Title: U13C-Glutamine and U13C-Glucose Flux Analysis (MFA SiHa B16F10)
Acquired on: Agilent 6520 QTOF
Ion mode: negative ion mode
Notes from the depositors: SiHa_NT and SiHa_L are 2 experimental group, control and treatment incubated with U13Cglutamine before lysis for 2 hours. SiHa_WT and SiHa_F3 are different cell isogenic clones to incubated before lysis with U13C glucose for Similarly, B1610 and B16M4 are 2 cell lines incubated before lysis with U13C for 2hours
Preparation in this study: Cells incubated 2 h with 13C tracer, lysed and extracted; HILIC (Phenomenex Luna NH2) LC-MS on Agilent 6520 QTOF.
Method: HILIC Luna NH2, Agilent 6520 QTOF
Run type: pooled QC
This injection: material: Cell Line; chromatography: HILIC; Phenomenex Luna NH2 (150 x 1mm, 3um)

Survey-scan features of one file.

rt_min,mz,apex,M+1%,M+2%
12.23,704.839,1.2e3,-,-
12.25,478.971,2.0e3,-,-
12.25,628.896,1.5e3,-,-
12.26,544.924,1.8e3,-,-
12.26,337.110,1.6e3,-,-
12.26,291.103,1.1e3,-,-
12.28,540.858,1.2e3,-,-
12.30,289.068,1.5e3,-,-
12.30,235.181,1.2e3,-,-
12.30,275.106,1.1e3,-,-
12.31,470.031,1.8e3,-,-
12.31,462.919,1.7e3,-,-
12.31,628.885,1.4e3,-,-
12.31,327.042,1.4e3,-,-
12.31,764.821,1.2e3,-,-
12.33,465.173,1.2e3,-,-
12.38,682.831,1.3e3,-,-
12.40,330.997,2.5e3,-,-
12.40,464.917,1.1e3,-,-
12.41,544.914,1.6e3,-,-
12.41,419.112,1.5e3,-,-
12.41,880.022,1.1e3,-,-
12.43,255.107,4.0e3,-,-
12.45,444.972,2.0e3,-,-
12.45,500.910,1.6e3,-,-
12.46,418.912,2.5e3,-,-
12.46,314.962,2.2e3,-,-
12.46,201.071,1.7e3,-,-
12.46,494.993,1.2e3,-,-
12.48,462.926,1.9e3,-,-
12.48,626.901,1.3e3,-,-
12.48,359.944,1.3e3,-,-
12.50,339.049,1.4e3,-,-
12.53,254.906,1.3e3,-,-
12.55,232.924,4.0e3,-,-
12.55,628.873,1.4e3,-,-
12.55,540.853,1.2e3,49,-
12.56,450.979,3.5e3,-,-
12.56,442.137,1.2e3,-,-
12.58,462.920,1.8e3,-,-
12.58,478.968,1.6e3,-,-
12.58,578.835,1.4e3,-,-
12.60,358.891,2.7e3,-,-
12.63,443.130,1.4e3,-,-
12.65,280.970,3.6e3,-,-
12.65,259.111,1.7e3,-,-
12.66,99.007,1.7e3,-,-
12.66,518.856,1.2e3,-,-
12.68,259.114,1.7e3,-,-
12.68,339.045,1.5e3,-,-
12.68,500.906,1.4e3,-,-
12.68,265.149,1.3e3,-,-
12.70,308.099,2.3e3,-,-
12.70,211.076,2.0e3,-,-
12.70,294.898,1.2e3,-,-
12.71,413.002,1.3e3,-,-
12.75,336.960,2.2e3,-,-
12.75,253.024,1.8e3,-,-
12.75,306.032,1.2e3,-,-
12.76,302.949,1.3e3,-,-
12.78,248.977,2.6e3,-,-
12.78,174.059,1.7e3,-,-
12.78,444.974,1.4e3,-,-
12.80,257.048,2.6e3,-,-
12.80,354.962,1.3e3,-,-
12.80,180.954,1.1e3,-,-
12.81,258.988,3.2e3,-,-
12.83,258.986,3.2e3,-,-
12.85,94.982,2.7e3,-,-
12.85,143.022,1.4e3,-,-
12.85,418.959,1.2e3,-,-
12.86,146.029,2.4e3,-,-
12.86,434.948,2.2e3,-,-
12.86,380.929,1.7e3,-,-
12.86,208.071,1.7e3,-,-
12.86,464.896,1.2e3,-,-
12.88,352.945,3.1e3,-,-
12.88,271.099,2.9e3,-,-
12.88,418.909,1.9e3,-,-
12.88,462.909,1.4e3,-,-
12.91,314.955,1.7e3,-,-
12.93,285.100,2.5e3,-,-
12.93,540.842,1.4e3,-,-
12.95,310.930,2.3e3,-,-
12.95,286.912,1.2e3,-,-
12.96,418.914,1.7e3,-,-
12.96,392.936,1.3e3,-,-
12.98,594.787,1.3e3,-,-
13.03,310.926,1.8e3,-,-
13.05,522.923,1.2e3,-,-
13.06,380.925,1.4e3,-,-
13.06,352.864,1.1e3,-,-
13.10,464.895,1.4e3,-,-
13.10,436.862,1.3e3,-,-
13.10,330.997,1.3e3,-,-
13.11,131.083,2.1e3,-,-
13.11,436.869,1.6e3,-,-
13.11,208.073,1.4e3,-,-
13.15,211.078,1.3e3,-,-
13.16,440.923,2.0e3,-,-
13.16,198.910,1.1e3,-,-
13.18,247.038,2.6e3,-,-
13.18,310.930,2.0e3,-,-
13.18,275.106,1.3e3,-,-
13.18,594.782,1.2e3,-,-
13.18,304.933,1.1e3,-,-
13.20,238.958,1.4e3,-,-
13.21,540.833,1.1e3,-,-
13.23,111.021,1.7e3,-,-
13.23,418.915,1.7e3,-,-
13.26,358.944,3.1e3,-,-
13.28,289.065,2.3e3,-,-
13.28,234.927,1.3e3,-,-
13.31,436.861,1.2e3,-,-
13.33,286.908,1.2e3,-,-
13.36,336.958,1.9e3,-,-
13.36,208.071,1.6e3,-,-
13.36,162.965,1.5e3,-,-
13.36,233.047,1.4e3,-,-
13.36,322.886,1.3e3,-,-
13.38,255.234,2.0e3,-,-
13.38,292.893,1.9e3,-,-
13.40,270.942,3.5e3,-,-
13.40,248.975,2.7e3,-,-
13.40,254.908,2.0e3,-,-
13.41,400.869,3.4e3,-,-
13.41,192.071,1.7e3,-,-
13.41,434.857,1.7e3,-,-
13.41,178.984,1.6e3,-,-
13.43,275.107,1.4e3,-,-
13.43,180.955,1.3e3,-,-
13.43,428.851,1.2e3,-,-
13.45,271.101,2.7e3,-,-
13.45,164.973,2.0e3,-,-
13.45,328.892,1.5e3,-,-
13.46,193.055,1.8e3,-,-
13.46,322.889,1.5e3,-,-
13.46,456.838,1.4e3,-,-
13.46,415.059,1.2e3,-,-
13.48,255.019,1.4e3,-,-
13.50,336.071,3.0e3,-,-
13.50,223.023,2.3e3,-,-
13.50,440.872,1.5e3,-,-
13.51,334.896,3.5e3,-,-
13.51,174.060,1.8e3,-,-
13.51,253.021,1.7e3,-,-
13.51,222.929,1.5e3,-,-
13.51,368.978,1.2e3,-,-
13.55,227.103,2.1e3,-,-
13.55,283.266,1.6e3,-,-
13.55,355.041,1.2e3,-,-
13.56,289.067,2.0e3,-,-
13.56,223.020,1.6e3,-,-
13.56,357.029,1.4e3,-,-
13.56,195.085,1.3e3,-,-
13.56,157.124,1.3e3,-,-
13.56,202.055,1.3e3,-,-
13.58,167.080,1.4e3,-,-
13.58,230.928,1.4e3,-,-
13.60,247.044,2.7e3,-,-
13.60,233.049,1.7e3,-,-
13.60,216.923,1.5e3,-,-
13.60,177.984,1.2e3,-,-
13.60,196.997,1.2e3,-,-
13.63,193.058,1.9e3,-,-
13.65,365.943,2.5e3,-,-
13.65,253.025,1.5e3,-,-
13.66,369.956,1.4e3,-,-
13.66,185.090,1.3e3,-,-
13.68,176.933,1.7e3,-,-
13.68,471.908,1.5e3,-,-
13.70,299.971,2.7e3,-,-
13.70,405.935,1.6e3,-,-
13.70,285.048,1.5e3,-,-
13.70,293.966,1.4e3,-,-
13.70,349.963,1.3e3,-,-
13.71,236.017,3.7e3,16,13
13.71,263.993,2.3e3,-,-
13.71,263.070,1.4e3,-,-
13.71,391.290,1.2e3,-,-
13.73,335.029,3.5e3,-,-
13.73,289.062,2.7e3,-,-
13.73,181.012,1.8e3,-,-
13.73,332.004,1.2e3,-,-
13.75,331.018,3.4e3,-,-
13.75,313.045,2.9e3,-,-
13.75,155.014,2.8e3,-,-
13.75,327.980,1.6e3,-,-
13.75,303.987,1.1e3,-,-
13.76,276.003,2.2e3,-,-
13.76,271.986,2.1e3,-,-
13.76,240.032,2.0e3,-,-
13.76,114.022,1.6e3,-,-
13.76,293.076,1.4e3,-,-
13.78,236.018,3.6e3,-,-
13.78,115.007,3.4e3,-,-
13.78,309.035,3.0e3,-,-
13.78,214.036,1.5e3,-,-
13.78,322.102,1.3e3,-,-
13.78,705.993,1.2e3,-,-
